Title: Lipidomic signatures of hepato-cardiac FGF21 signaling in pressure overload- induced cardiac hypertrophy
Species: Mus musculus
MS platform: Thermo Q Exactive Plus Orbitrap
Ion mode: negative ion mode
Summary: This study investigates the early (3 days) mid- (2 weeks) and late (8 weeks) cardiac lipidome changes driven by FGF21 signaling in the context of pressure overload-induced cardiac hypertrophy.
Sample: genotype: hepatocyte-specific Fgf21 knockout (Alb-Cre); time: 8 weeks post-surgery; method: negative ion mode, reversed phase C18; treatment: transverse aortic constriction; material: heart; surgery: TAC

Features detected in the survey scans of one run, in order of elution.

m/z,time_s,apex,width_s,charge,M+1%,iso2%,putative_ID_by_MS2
190.8873,402,6.7e5,22,-,-,-,
836.5453,404,5.2e5,11,1,58,16,
722.5139,404,4.8e5,9,1,49,-,
864.5768,407,5.4e6,9,1,54,16,PC 39:6; C47H82NO8P [M+HCOO]-
848.5455,407,5.2e6,9,1,51,-,
761.5822,407,1.7e6,8,1,45,12,
814.5403,407,1.0e6,7,1,46,17,PE 42:8; C47H78NO8P [M-H]-
160.8914,407,6.2e5,39,-,-,-,
156.8936,407,5.6e5,22,-,-,-,
828.5773,407,1.3e7,10,1,48,14,
860.5814,407,1.6e6,10,1,55,14,
738.5091,408,1.0e7,8,1,46,11,
159.8926,410,5.5e5,33,-,-,-,
797.5348,410,4.2e5,8,1,45,13,
187.8878,412,4.3e5,67,-,-,-,
158.0810,413,4.7e5,76,1,10,-,
786.5299,414,6.5e5,12,1,52,-,PS 36:2; C42H78NO10P [M-H]-
764.5441,414,6.2e5,6,1,48,13,
190.8874,414,6.0e5,12,-,-,-,
161.8844,415,4.3e5,37,-,-,-,
156.8936,416,5.3e5,5,-,-,-,
836.5819,416,8.1e6,10,1,53,14,C47H83NO9P-
764.5248,419,1.6e7,10,1,47,11,PE 38:5; C43H76NO8P [M-H]-
776.5245,419,1.1e6,10,1,45,11,
172.0967,419,4.3e5,48,-,-,-,
156.8935,422,4.5e5,22,-,-,-,
878.5928,422,4.3e5,10,1,56,15,PC 40:6; C48H84NO8P [M+HCOO]-
887.5665,423,1.6e6,8,1,51,15,
852.5767,425,3.1e6,10,1,50,-,PC 38:5; C46H82NO8P [M+HCOO]-
200.8579,425,8.3e5,15,-,-,-,
862.5973,425,7.8e5,9,1,57,18,
714.5087,426,6.6e6,9,1,41,10,PE 34:2; C39H74NO8P [M-H]-
790.5402,426,1.3e6,9,1,51,14,PE 40:6; C45H78NO8P [M-H]-
924.3944,429,2.4e6,8,1,42,35,
810.5660,429,2.3e6,11,1,47,13,C44H80NO7P [M+HCOO]-
918.3953,429,1.2e6,8,1,58,-,
746.5140,430,1.2e8,8,1,48,12,
846.4386,430,9.3e6,7,1,59,17,
1494.0331,430,2.3e6,6,1,91,43,
922.3945,430,1.7e6,7,1,89,-,
921.3946,430,1.5e6,7,-,-,-,
895.4425,430,6.1e5,13,-,-,-,
862.4339,430,5.5e5,8,1,72,22,
920.3934,431,7.6e5,8,-,-,-,
844.4442,431,5.2e5,7,1,49,-,
745.6112,433,6.6e5,25,-,-,-,
177.8588,434,4.6e5,23,-,-,-,
180.8584,435,5.5e5,25,-,-,-,
190.8873,435,5.4e5,18,-,-,-,
824.5456,436,9.4e5,11,1,48,-,
776.5242,437,1.0e7,7,1,51,12,PE 39:6; C44H76NO8P [M-H]-
740.5247,440,4.1e6,9,1,44,11,
840.5766,440,1.3e6,12,1,50,19,
948.4103,442,3.9e5,7,1,76,109,
772.5298,442,4.1e7,9,1,50,13,
872.4548,442,1.5e6,7,1,62,21,
802.5401,443,5.4e5,9,1,48,18,C46H77NO8P-
859.5882,443,5.3e5,62,-,-,-,
159.8926,443,5.2e5,3,-,-,-,
921.4591,444,5.6e5,10,1,54,21,
190.8873,445,6.0e5,10,-,-,-,
325.1847,447,1.2e6,79,-,-,-,
246.8237,447,8.8e5,25,-,-,-,
339.2003,447,6.1e5,101,-,-,-,
812.5461,447,4.5e5,13,1,44,-,
866.5928,447,3.9e5,10,1,52,16,PC 39:5; C47H84NO8P [M+HCOO]-
200.8580,449,1.6e6,27,-,-,-,
243.8240,449,5.7e5,26,-,-,-,
244.8229,449,5.5e5,25,-,-,-,
240.8250,449,5.2e5,26,-,-,-,
336.8562,449,4.3e5,25,-,-,-,
748.5299,451,3.6e6,8,1,47,11,
786.5666,453,1.7e6,11,1,49,13,C43H81NO9P-
812.5825,453,1.0e6,11,1,47,16,C44H82NO7P [M+HCOO]-
242.9057,453,6.3e5,16,-,-,-,
244.8971,453,5.3e5,11,-,-,-,
761.5349,453,4.5e5,10,1,45,9,PG 35:1; C41H79O10P [M-H]-
199.8502,453,4.4e5,15,-,-,-,
243.8993,454,8.2e5,11,1,4,43,
764.5248,457,3.3e6,13,1,47,6,PE 38:5; C43H76NO8P [M-H]-
848.5822,457,5.1e5,7,1,60,-,
816.5774,458,1.7e6,7,1,44,12,
838.5979,458,1.6e6,6,1,51,13,
774.5459,459,6.2e5,11,1,51,16,
159.8926,462,7.3e5,18,-,-,-,
832.5509,463,1.2e6,12,1,49,15,
854.5928,463,8.6e5,10,1,48,14,
162.8922,463,1.3e6,59,-,-,-,
156.8936,463,7.7e5,24,-,-,-,
188.8866,463,6.4e5,51,-,-,-,
158.8918,463,5.3e5,28,-,-,-,
158.8848,463,4.1e5,53,-,-,-,
190.8873,465,1.1e6,25,-,-,-,
160.8914,465,1.0e6,55,-,-,-,
159.8926,465,8.2e5,15,-,-,-,
161.8927,465,6.0e5,15,-,-,-,
187.8877,465,5.5e5,37,-,-,-,
184.8887,465,5.4e5,53,-,-,-,
164.8943,465,4.9e5,53,-,-,-,
222.8776,465,4.1e5,57,-,-,-,
